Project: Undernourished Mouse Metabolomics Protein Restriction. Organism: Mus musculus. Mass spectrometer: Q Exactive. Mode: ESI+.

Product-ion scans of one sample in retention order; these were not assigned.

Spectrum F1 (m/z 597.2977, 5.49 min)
464.2895 999
126.0239 464
482.2990 176
201.1670 130
107.0872 111
147.1188 95
95.0869 89
339.2728 88
208.0677 84
215.1829 80
149.1352 80
161.1348 79
133.1032 77
119.0873 77
81.0710 64
105.0715 63
159.1191 62
121.1031 60

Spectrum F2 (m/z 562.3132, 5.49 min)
429.3061 999
482.3547 888
411.2947 228
95.0870 151
145.1035 129
393.2849 125
159.1189 120
81.0710 84
93.0713 74
157.1031 73
105.0716 68
119.0875 63
107.0870 63
171.1189 62
133.1034 58
173.1354 56
121.1035 55
269.1938 52

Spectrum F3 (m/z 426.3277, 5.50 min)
355.2680 999
373.2788 783
165.0935 301
107.0871 146
147.1191 136
119.0874 131
159.1193 124
105.0715 119
145.1032 119
133.1030 112
301.1855 110
81.0711 104
213.1672 97
95.0869 96
93.0713 95
203.1100 82
131.0874 78
109.1029 77

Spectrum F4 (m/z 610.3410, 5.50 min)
166.0888 999
148.0779 547
168.1047 425
293.1905 360
291.1745 303
150.0936 296
167.0922 295
108.0824 292
478.2697 252
180.1044 216
292.1773 179
126.0239 179
149.0814 159
294.1933 149
514.2905 145
335.2411 133
106.0668 102
169.1078 100

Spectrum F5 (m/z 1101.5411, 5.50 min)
126.0238 999
462.2738 991
498.2951 887
337.2571 554
480.2847 432
319.2462 388
516.3069 305
533.3345 287
209.1358 232
227.1468 214
208.0673 201
199.1514 194
213.1664 173
159.1192 165
70.0662 164
86.0978 151
84.0820 137
145.1037 128

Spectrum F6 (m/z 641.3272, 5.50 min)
180.1047 999
303.1748 439
301.1603 249
124.0775 217
162.0933 210
308.1172 209
429.1708 175
398.2134 165
216.1052 122
126.0241 117
431.1868 100
498.2302 86
166.0886 85
462.2740 76
516.2375 76
138.0941 74
561.3589 71
120.0830 70

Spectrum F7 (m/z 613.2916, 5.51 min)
462.2739 999
126.0239 683
480.2845 582
498.2955 428
337.2571 370
516.3062 215
209.1356 214
319.2467 198
227.1467 158
208.0670 155
199.1511 128
159.1193 119
213.1665 118
157.1037 112
105.0715 107
185.1353 95
81.0711 93
107.0871 92

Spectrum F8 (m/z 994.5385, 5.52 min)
355.2681 999
373.2788 896
408.3164 309
107.0871 101
391.2897 95
213.1666 92
119.0873 84
105.0714 79
159.1192 78
145.1034 74
133.1035 61
81.0711 58
95.0870 56
70.0661 54
185.1355 54
227.1824 53
241.1987 53
426.3289 53

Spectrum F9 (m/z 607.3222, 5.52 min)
166.0889 999
148.0780 487
291.1748 438
106.0668 95
180.1047 80
273.1640 68
303.1746 41

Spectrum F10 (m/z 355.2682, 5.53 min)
355.2680 999
105.0715 187
81.0711 168
145.1035 156
159.1191 147
107.0871 146
119.0873 143
93.0713 129
133.1031 125
95.0868 123
213.1669 101
147.1187 98
91.0555 84
131.0875 80
161.1351 78
157.1035 72
67.0553 68
79.0554 64

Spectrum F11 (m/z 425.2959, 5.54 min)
353.2523 999
371.2628 753
145.1034 142
159.1192 112
105.0715 103
81.0711 93
157.1035 93
95.0870 89
93.0712 89
143.0878 87
245.1568 84
131.0874 80
335.2408 78
183.1192 75
389.2743 74
299.2038 74
107.0872 74
185.1352 73

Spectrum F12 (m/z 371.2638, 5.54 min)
371.2631 999
353.2522 754
157.1033 148
159.1193 139
145.1034 136
95.0870 122
105.0714 118
81.0710 115
143.0876 110
107.0872 109
119.0876 108
93.0713 106
197.1359 93
55.0553 80
335.2409 80
131.0874 79
133.1031 76
237.1686 75
